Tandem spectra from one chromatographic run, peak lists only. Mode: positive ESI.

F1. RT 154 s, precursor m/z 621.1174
m/z	intensité [%]
84.0321	3.79
149.0598	4.74
156.0051	3.08
186.0559	4.15
265.9428	3.08
281.0432	3.56
309.9583	4.15
334.0850	4.50
337.1045	100.00
338.1013	22.51
339.1084	9.00
414.7143	3.08
447.0282	3.32
467.0890	4.39
489.8749	3.32
494.0322	4.86
510.0516	3.08
531.9401	4.86

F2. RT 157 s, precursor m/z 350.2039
m/z	intensité [%]
102.0901	8.86
105.0329	26.32
123.1169	19.67
143.0941	9.97
145.0494	14.69
149.0583	8.31
184.1082	8.59
195.1174	8.31
202.1050	21.06
203.1128	8.31
215.0247	8.86
243.1176	9.14
243.1475	44.31
250.1554	16.35
259.0934	9.69
284.1852	14.12
348.1163	16.35
350.2074	100.00

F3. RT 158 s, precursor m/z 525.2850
m/z	intensité [%]
185.9476	8.01
217.0159	8.01
247.0851	7.42
260.3176	7.42
282.8101	7.42
294.8970	6.82
312.0462	9.20
353.2588	8.91
354.8701	7.12
389.0827	7.12
391.4581	10.39
453.4623	7.71
459.1369	7.71
499.9477	13.35
502.3922	7.42
512.9806	7.71
515.7175	9.50
525.2888	100.00

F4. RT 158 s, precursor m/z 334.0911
m/z	intensité [%]
77.0777	2.69
105.0332	5.00
149.0589	100.00
150.0634	18.86
160.9868	1.46
179.0030	2.08
197.0157	1.31
209.0678	1.69
214.9482	2.62
215.0305	3.70
219.0569	1.77
239.0561	1.31
273.0647	2.31
285.0634	1.77
295.0420	1.62
306.9306	2.00
311.0550	2.77

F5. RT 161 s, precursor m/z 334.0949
m/z	intensité [%]
105.0329	12.38
123.1162	3.33
137.0908	2.68
149.0243	3.23
149.0586	100.00
150.0639	12.57
179.0148	2.96
181.1309	2.77
197.0051	2.31
215.0241	5.08
228.1186	2.96
229.0535	2.31
230.0771	5.08
267.0597	2.59
273.0731	3.60
284.1129	3.05
315.1294	2.49
334.0980	12.11

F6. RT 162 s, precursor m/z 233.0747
m/z	intensité [%]
97.0641	4.27
105.0346	14.14
148.0800	2.94
163.0783	4.12
179.0014	2.65
192.9807	3.09
197.0073	11.63
198.0056	5.60
209.0623	6.63
211.9349	3.98
214.9129	2.94
218.0748	4.12
233.0776	100.00

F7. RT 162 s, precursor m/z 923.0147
m/z	intensité [%]
212.9124	3.78
227.9260	3.70
236.9609	4.49
245.9342	6.54
247.9335	10.94
250.9127	12.60
319.9351	4.41
321.9089	4.65
431.9435	7.48
453.9484	6.30
565.9565	9.76
657.9688	5.90
677.9135	4.49
677.9701	25.90
678.9787	8.19
789.9926	45.11
791.0110	5.04
923.0151	100.00

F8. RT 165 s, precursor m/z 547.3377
m/z	intensité [%]
177.1157	11.30
178.1104	5.85
233.0757	15.41
274.8748	5.07
288.8366	5.26
299.9372	7.41
300.8520	7.21
337.1031	100.00
338.0520	6.04
338.1061	24.95
353.9661	6.04
407.0639	8.38
477.2203	5.85
512.5247	5.85
526.9195	5.85
526.9879	12.87
527.4942	9.36
539.0516	5.26

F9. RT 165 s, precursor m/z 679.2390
m/z	intensité [%]
149.0657	2.18
158.0916	2.84
217.1130	3.20
225.0195	2.33
337.0479	2.69
337.1059	50.39
338.1077	9.09
339.1103	2.47
365.0513	1.82
365.1350	100.00
366.1387	12.44
367.1420	5.96
374.7838	1.89
409.0651	1.82
517.1169	2.40
546.9321	2.62
570.9990	2.04
581.2056	3.78

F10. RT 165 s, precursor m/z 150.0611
m/z	intensité [%]
84.9545	5.67
104.0075	4.99
105.0318	98.62
106.0389	8.62
117.0124	5.67
121.9636	4.54
122.0193	7.71
128.0152	4.08
131.9743	7.26
131.9996	12.92
138.0458	5.67
142.9505	4.08
144.9640	4.54
150.0618	100.00

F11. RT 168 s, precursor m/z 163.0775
m/z	intensité [%]
101.0939	6.65
105.0315	74.61
106.0344	10.10
110.9750	5.17
122.0313	8.13
149.0381	10.10
163.0742	100.00

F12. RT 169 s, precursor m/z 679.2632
m/z	intensité [%]
138.0519	1.68
245.2395	1.68
319.0545	1.88
334.9210	1.81
337.1025	46.92
338.1086	6.31
365.1345	100.00
366.1413	18.19
367.0746	1.68
367.1382	3.76
381.9703	1.61
445.0345	2.08
451.0552	1.95
499.8407	1.75
546.9534	1.75
598.2403	2.01
610.2779	1.75
612.5916	1.75

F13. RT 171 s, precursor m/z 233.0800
m/z	intensité [%]
105.0301	11.81
112.9954	8.40
124.9887	8.14
158.9940	7.61
179.0011	6.30
189.9217	4.99
191.9376	5.51
195.0203	8.92
197.0180	4.46
204.9491	8.40
208.8880	6.56
209.0631	14.44
215.0222	18.90
218.0757	5.51
219.0156	6.56
220.9603	5.77
224.9899	7.61
233.0787	100.00

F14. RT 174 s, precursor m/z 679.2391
m/z	intensité [%]
289.7234	2.91
299.0265	1.79
337.0450	4.37
337.1040	63.09
338.1039	8.85
339.0927	2.02
363.8018	2.02
364.8997	1.96
365.1368	100.00
366.1387	17.65
367.1366	2.52
408.9094	1.63
455.4048	1.68
474.2367	1.79
505.4922	1.68
510.6008	2.24
593.4468	1.63
677.3917	3.14

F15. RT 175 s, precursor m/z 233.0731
m/z	intensité [%]
105.0342	50.00
106.0348	24.47
177.0366	34.06
179.0023	41.51
196.9842	29.79
197.0156	24.47
200.0644	28.74
207.0544	24.47
208.8954	30.87
209.0647	73.44
210.8846	28.74
211.9408	25.55
215.0250	64.91
216.0371	28.74
218.0153	41.51
218.0678	100.00
223.0645	27.66
226.9013	27.66

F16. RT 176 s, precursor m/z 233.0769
m/z	intensité [%]
105.0343	32.47
131.0012	7.53
154.9409	5.71
160.9927	13.24
163.0706	5.45
188.0652	7.79
195.0679	4.16
207.9918	9.61
209.0662	9.61
215.0216	11.43
218.0606	10.13
233.0783	100.00

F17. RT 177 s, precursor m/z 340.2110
m/z	intensité [%]
105.0316	7.38
115.0753	2.18
133.0830	3.12
136.9678	2.18
149.0570	1.97
157.0104	2.60
163.0747	54.59
209.0837	3.64
216.0285	4.16
291.1045	2.81
301.9608	3.43
305.0316	2.60
311.1884	2.91
313.2168	2.49
315.8319	2.39
329.3332	2.70
338.0554	3.33
338.1068	100.00

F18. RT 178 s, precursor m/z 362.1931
m/z	intensité [%]
105.0296	7.75
134.9879	9.77
163.0746	100.00
164.0776	13.81
176.9927	8.42
222.0098	9.09
224.9830	10.10
296.8690	8.42
296.9899	8.75
301.0259	11.11
317.1129	12.12
320.6830	8.75
320.9791	8.08
334.0827	10.10
340.9562	11.45
346.0134	13.46
354.8789	7.75
362.1967	21.89

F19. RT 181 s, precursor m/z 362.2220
m/z	intensité [%]
89.0580	29.54
90.0604	15.15
105.0308	43.55
124.0847	9.85
133.0886	42.04
134.0912	9.85
135.0987	9.47
155.0979	18.95
163.0732	100.00
164.0746	25.00
177.1094	32.20
189.1288	9.09
199.0677	12.12
213.8900	7.95
243.0954	26.15
296.8634	8.33
320.2146	10.61
343.1640	10.61

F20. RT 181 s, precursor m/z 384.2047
m/z	intensité [%]
90.0630	8.78
105.0347	8.22
124.0442	6.80
128.1476	9.91
166.0856	8.22
188.1128	11.61
219.0149	9.06
220.9381	6.52
247.0375	7.08
280.8197	9.35
285.0962	7.65
331.2128	16.15
332.3380	8.22
343.3728	7.37
359.9575	7.37
365.0398	11.61
381.6699	7.37
384.2036	100.00

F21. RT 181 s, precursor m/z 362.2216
m/z	intensité [%]
89.0578	18.07
102.0664	11.44
105.0330	23.19
133.0811	16.56
155.1036	7.83
163.0738	100.00
164.0792	53.32
177.1087	15.06
197.0144	11.75
216.0211	7.53
221.1369	16.56
231.1545	8.44
243.0977	13.26
244.0706	7.83
258.9676	9.34
325.9182	8.13
334.0369	12.05
341.3505	12.35

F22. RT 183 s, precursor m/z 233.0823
m/z	intensité [%]
105.0213	4.18
105.0358	13.68
136.9271	6.46
149.9742	3.80
170.9107	4.56
190.9754	4.75
200.0606	3.61
209.0648	13.31
211.9398	5.51
215.0161	4.75
216.0217	3.61
219.0576	6.27
233.0788	100.00

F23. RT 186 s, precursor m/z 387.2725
m/z	intensité [%]
105.0279	2.09
146.1161	2.41
148.0106	1.93
153.0370	2.81
162.9878	1.85
178.1238	6.19
203.1106	2.57
205.1049	5.71
205.1304	100.00
206.1358	17.36
207.1221	2.17
209.0433	1.85
215.0135	2.81
215.0377	2.41
223.1442	4.66
267.8366	2.41
282.0884	2.65
317.0503	2.09

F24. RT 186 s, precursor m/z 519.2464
m/z	intensité [%]
87.0383	5.24
105.0326	13.78
149.0640	6.79
163.0692	4.86
243.0388	4.86
318.9384	6.21
334.9007	4.66
337.0386	9.52
337.1033	100.00
338.1072	11.46
370.0656	5.05
407.0620	5.44
418.8803	7.38
428.1199	22.13
472.1121	7.96
482.5675	7.57
488.5227	6.99
507.4958	7.96

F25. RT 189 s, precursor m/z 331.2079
m/z	intensité [%]
89.0560	2.36
105.0307	7.62
123.1190	1.69
139.1488	1.62
142.9024	2.43
149.0050	1.62
149.0588	100.00
149.1839	2.36
150.0614	8.70
164.0748	1.75
202.1068	2.16
209.1152	2.63
222.8975	2.49
264.1471	1.82
284.8719	2.83
292.0121	1.75
313.8492	2.43
331.2076	34.99

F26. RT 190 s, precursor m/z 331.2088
m/z	intensité [%]
105.0341	4.67
142.8186	3.14
148.0860	2.80
149.0582	100.00
150.0608	6.03
151.0754	3.82
153.1055	2.38
167.1418	2.12
216.1227	2.46
222.8806	2.29
249.0231	2.38
261.8383	2.72
267.1656	3.91
270.2791	2.72
286.9002	2.89
321.1187	4.33
329.1949	10.61
331.2098	65.19

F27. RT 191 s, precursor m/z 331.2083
m/z	intensité [%]
84.9242	1.83
99.0394	1.83
105.0333	3.71
145.0191	1.65
149.0586	100.00
150.0629	6.96
181.9308	1.77
185.1372	2.30
192.0902	2.18
216.1435	2.06
246.8974	2.01
282.0911	1.83
307.9136	2.01
315.1204	1.65
321.0379	1.47
329.1354	1.77
329.1971	2.48
331.2069	87.50

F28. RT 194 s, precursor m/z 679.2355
m/z	intensité [%]
185.1144	1.83
202.1118	1.96
215.0185	1.96
324.9349	1.77
337.1041	49.24
338.1140	6.08
364.9879	2.16
365.1347	100.00
365.1965	2.29
366.0106	2.03
366.1391	18.64
367.1360	2.62
381.2703	2.03
442.1525	2.09
513.7095	1.83
559.5336	1.96
569.9139	2.42
621.4651	1.96

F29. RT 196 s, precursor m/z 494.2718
m/z	intensité [%]
200.9798	7.77
210.9095	8.81
235.0566	9.07
327.0836	10.88
337.1264	9.58
338.1123	10.10
372.0295	8.03
399.1993	8.55
402.0643	9.07
402.3232	11.91
408.0039	8.55
445.5043	8.29
451.0542	10.62
477.1155	12.18
491.2616	21.77
491.7581	17.10
492.3020	14.50
494.2655	100.00

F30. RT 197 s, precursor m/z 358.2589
m/z	intensité [%]
102.0932	10.00
105.0314	49.15
163.0761	100.00
164.0783	19.43
199.1079	7.71
215.0207	14.28
222.0735	8.00
237.9903	7.14
246.1060	6.57
275.8427	15.43
282.8955	8.00
286.9432	6.57
303.0273	7.14
336.8977	7.71
337.2033	9.43
347.1588	6.57
351.2162	9.43
358.2642	13.71

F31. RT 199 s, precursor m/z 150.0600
m/z	intensité [%]
77.0370	12.16
105.0331	100.00
105.9603	9.02
113.9633	7.45
131.0016	8.24
131.9316	13.33
150.0603	69.80

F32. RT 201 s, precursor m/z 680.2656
m/z	intensité [%]
105.0319	4.02
115.0493	1.86
149.0591	3.52
160.9902	2.01
213.0199	2.65
306.1074	2.15
337.1053	55.86
338.1050	6.24
347.0202	3.09
361.1477	2.80
365.1350	100.00
365.8968	2.22
366.1401	17.86
532.5386	2.22
585.9517	2.80
587.9861	1.94
597.5410	2.44
628.8237	1.94

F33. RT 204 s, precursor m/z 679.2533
m/z	intensité [%]
84.0442	1.61
149.0588	2.30
168.0591	1.50
214.9713	2.02
235.0960	2.30
337.1042	53.27
338.1081	11.11
338.9002	2.48
365.0099	2.30
365.1364	100.00
366.0948	3.46
366.1369	18.60
367.1450	2.30
407.0680	1.96
416.0277	2.30
502.2634	1.61
594.7879	1.79
638.0018	2.19

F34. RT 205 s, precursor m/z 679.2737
m/z	intensité [%]
231.0765	2.59
290.8663	2.02
312.9782	2.83
334.4159	2.99
337.1042	50.68
338.1166	7.84
362.2092	2.10
363.0168	2.59
365.1352	100.00
366.1368	32.25
367.1436	4.45
384.8744	2.34
405.0218	2.67
490.9346	2.51
564.4175	2.67
573.0115	2.51
602.0880	2.18
620.3209	2.59

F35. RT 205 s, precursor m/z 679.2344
m/z	intensité [%]
149.0577	2.13
162.9981	1.93
171.0111	2.00
337.1034	76.32
338.1085	11.72
365.0640	2.26
365.1366	100.00
366.1387	33.35
367.1292	2.93
373.0760	2.33
427.2478	3.00
446.5337	2.00
480.7856	2.33
508.9710	2.13
519.0125	3.46
597.6223	2.66
608.1362	2.13
624.0580	2.80

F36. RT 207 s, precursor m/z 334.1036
m/z	intensité [%]
99.9816	1.62
105.0310	8.65
149.0286	1.70
149.0584	100.00
150.0594	6.95
151.0453	1.54
155.0713	2.01
155.9200	2.55
160.9883	2.39
163.0712	1.78
257.1049	1.70
265.0762	1.54
268.9542	2.16
281.0704	1.93
296.0801	1.70
301.8729	2.47
314.0262	2.01
320.9737	2.16

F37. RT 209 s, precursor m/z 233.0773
m/z	intensité [%]
105.0274	13.90
106.0360	3.38
106.0478	3.57
133.0524	5.83
136.9316	4.89
154.9404	3.76
160.9868	4.70
167.9472	3.76
168.9846	3.57
170.0234	4.14
179.0035	13.54
183.9460	3.01
197.0111	5.83
201.0066	6.20
209.0625	4.32
210.0715	8.65
215.0276	8.46
233.0785	100.00

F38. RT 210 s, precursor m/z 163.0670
m/z	intensité [%]
95.0480	8.61
98.9854	9.84
105.0315	100.00
145.9331	13.94
160.0182	10.66

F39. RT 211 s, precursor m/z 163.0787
m/z	intensité [%]
90.9468	8.18
105.0309	54.39
106.0359	5.66
139.9849	7.23
145.1020	6.60
149.0619	10.69
160.0761	11.00
163.0760	100.00

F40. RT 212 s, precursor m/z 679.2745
m/z	intensité [%]
229.9692	2.35
243.1036	2.00
246.9272	2.07
314.0507	2.35
337.1015	48.61
338.1106	5.73
339.1113	2.14
365.1350	100.00
365.2227	2.42
366.1417	35.01
367.1456	2.28
391.0881	3.73
434.0787	2.69
493.5718	2.42
505.9438	2.21
530.0120	2.42
554.6282	2.07
584.5357	2.14

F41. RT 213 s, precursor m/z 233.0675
m/z	intensité [%]
105.0316	100.00
106.0445	19.46
154.9454	15.04
160.9897	21.23
179.0032	23.01
182.0484	25.67
186.9741	30.97
191.9649	27.44
194.0692	30.08
197.1752	21.23
209.0557	27.44
210.0731	32.74
215.0221	29.21
216.0059	26.55
218.0721	23.90
226.8956	14.16

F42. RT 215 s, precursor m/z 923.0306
m/z	intensité [%]
229.9182	11.94
247.9339	15.39
250.9112	11.54
299.9244	12.75
319.9382	16.59
321.9277	19.23
348.9728	9.11
451.9535	10.93
543.9678	9.31
545.9551	13.36
554.9849	9.31
563.9708	10.12
565.9688	13.15
675.9742	9.11
677.9749	60.73
678.9792	20.84
789.9893	100.00
790.9758	16.59

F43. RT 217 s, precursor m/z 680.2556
m/z	intensité [%]
247.0845	1.92
249.0441	1.74
265.1378	1.51
285.0677	1.45
337.1046	51.12
338.1094	6.74
339.1172	3.49
344.9895	1.86
365.1360	100.00
366.1390	25.73
367.1472	7.49
373.0772	1.45
391.0739	1.51
396.8186	1.57
520.7367	1.97
525.4963	1.80
526.0113	1.51
624.9260	1.51

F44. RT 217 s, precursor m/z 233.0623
m/z	intensité [%]
98.9852	23.71
105.0326	100.00
127.8862	13.34
140.9838	19.27
160.9899	16.31
173.0137	22.97
179.0014	11.86
194.0371	21.50
197.0086	32.61
209.0618	32.61
211.9369	17.05
215.0201	30.39
215.1496	25.19
218.0669	18.52
221.0658	14.82

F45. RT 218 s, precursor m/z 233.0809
m/z	intensité [%]
86.0664	8.11
105.0297	14.56
152.9349	4.77
180.0065	5.01
182.0644	6.45
187.1463	5.49
198.0129	4.06
203.9633	7.16
209.0617	15.04
209.2598	7.87
215.0217	11.46
218.0672	6.68
233.0779	100.00

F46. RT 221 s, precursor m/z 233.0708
m/z	intensité [%]
105.0341	100.00
125.0925	13.53
130.0473	20.01
146.0646	24.71
163.0698	13.53
179.0125	20.59
189.0484	18.83
197.0119	30.60
201.0106	18.23
209.0611	33.53
215.0208	17.65
218.0674	27.65

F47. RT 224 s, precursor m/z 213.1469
m/z	intensité [%]
105.0140	9.97
105.0333	15.41
105.0459	12.38
125.9834	6.34
126.0834	10.57
143.0001	5.14
143.9944	5.74
150.0600	29.91
157.9698	10.57
163.9945	9.67
168.9724	9.97
179.0004	7.86
188.9992	6.04
195.1015	8.15
197.0071	13.89
213.1447	100.00

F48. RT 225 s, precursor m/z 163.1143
m/z	intensité [%]
77.0390	18.29
98.9866	12.80
102.9711	15.25
105.0316	100.00
135.1143	15.85
149.0631	28.66
163.1152	14.02

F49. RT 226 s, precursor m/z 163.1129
m/z	intensité [%]
105.0100	12.45
105.0325	100.00
118.0578	8.30
122.0209	15.68
134.9753	10.14
137.0546	27.66
145.0452	8.30
149.0583	12.91
163.1127	11.07

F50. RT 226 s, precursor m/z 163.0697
m/z	intensité [%]
83.0892	18.48
91.0518	13.44
97.9873	10.93
105.0314	100.00
128.0453	9.24
137.0565	13.87
139.0486	21.42
145.1060	9.24
146.0617	8.40
151.0699	13.44
159.9677	9.24

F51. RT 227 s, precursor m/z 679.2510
m/z	intensité [%]
243.1012	2.60
337.1035	55.08
338.1046	15.71
351.0079	2.13
365.0075	2.92
365.0401	4.42
365.1347	100.00
365.3871	2.13
366.0406	4.10
366.1371	27.86
367.1378	6.32
425.3561	2.92
466.9367	2.29
495.4915	2.37
549.0709	2.60
602.3326	2.68
624.0133	3.16
658.8361	2.29

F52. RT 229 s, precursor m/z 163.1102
m/z	intensité [%]
105.0327	100.00
107.0484	6.49
124.1174	8.47
140.0616	15.82
146.0973	9.04

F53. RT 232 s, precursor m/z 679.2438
m/z	intensité [%]
196.9529	1.59
240.2444	1.64
243.1020	3.57
306.0256	1.93
337.0337	1.74
337.1062	50.49
338.1082	20.04
339.1107	2.33
365.1350	100.00
366.0958	2.33
366.1396	27.29
367.1401	3.77
408.4501	1.69
479.9888	1.59
501.9553	1.74
511.8463	1.69
534.5123	1.74
548.9767	1.79

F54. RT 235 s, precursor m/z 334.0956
m/z	intensité [%]
105.0328	9.00
125.0418	2.75
141.0906	2.20
149.0591	100.00
150.0625	15.61
150.9806	2.29
151.0951	3.49
160.9915	4.32
178.9979	5.33
189.0484	2.66
197.0108	3.49
215.0383	4.13
249.0324	2.29
258.1082	2.66
297.0422	3.31
310.0675	2.39
316.1651	2.39
334.0936	16.16

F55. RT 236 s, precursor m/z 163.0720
m/z	intensité [%]
89.0592	6.31
105.0326	38.38
117.9981	5.81
121.9901	9.09
160.9640	4.04
163.0755	100.00

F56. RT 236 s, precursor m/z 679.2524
m/z	intensité [%]
105.0336	1.87
215.0048	2.77
223.0641	2.12
337.0558	5.05
337.1049	51.03
338.1085	7.82
342.1738	2.44
356.8391	2.20
365.1348	100.00
366.1385	21.68
375.0489	3.02
490.5359	2.04
507.9185	1.87
518.9965	1.87
532.4138	1.87
537.8027	2.04
569.0992	2.36
647.0138	2.20

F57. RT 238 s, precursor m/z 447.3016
m/z	intensité [%]
84.0379	54.52
109.0916	37.87
179.0642	45.44
214.9784	37.87
263.0067	33.33
287.0862	33.33
345.8576	39.39
352.3939	34.85
370.6580	43.95
389.0647	54.52
389.7246	39.39
395.0196	34.85
406.0531	43.95
407.0285	37.87
413.9742	46.97
445.0876	37.87
445.2345	71.18
445.2867	100.00

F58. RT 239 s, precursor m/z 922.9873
m/z	intensité [%]
230.9265	13.77
232.9203	10.44
238.9579	10.44
245.9375	11.11
246.9212	15.55
250.9103	14.44
319.9331	12.67
321.9271	36.01
337.1026	11.33
340.9239	16.67
342.9160	10.44
453.9436	12.00
545.9513	26.00
657.9757	14.00
677.9791	58.22
789.9886	100.00
790.9944	23.33
920.9158	10.66

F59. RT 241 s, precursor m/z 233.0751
m/z	intensité [%]
105.0318	22.11
122.1258	5.44
126.0877	3.63
160.9885	3.63
173.0217	2.97
177.0111	6.11
178.9990	4.62
192.9500	4.46
197.0099	8.75
209.0728	4.29
215.0217	10.39
218.0672	5.44
230.2363	5.11
233.0765	100.00

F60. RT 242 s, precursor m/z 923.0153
m/z	intensité [%]
165.9394	6.52
177.9876	5.81
245.9349	11.61
247.9317	14.69
250.9145	7.58
297.9273	5.21
299.9290	7.82
318.9176	5.33
321.9287	11.73
341.9415	6.64
433.9403	7.11
565.9634	17.18
675.9713	5.45
677.9688	27.38
769.9613	6.28
789.9874	52.62
790.9926	8.53
923.0114	100.00

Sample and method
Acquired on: maXis
Run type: pooled QC
Title: Danone fermentation study
Accession: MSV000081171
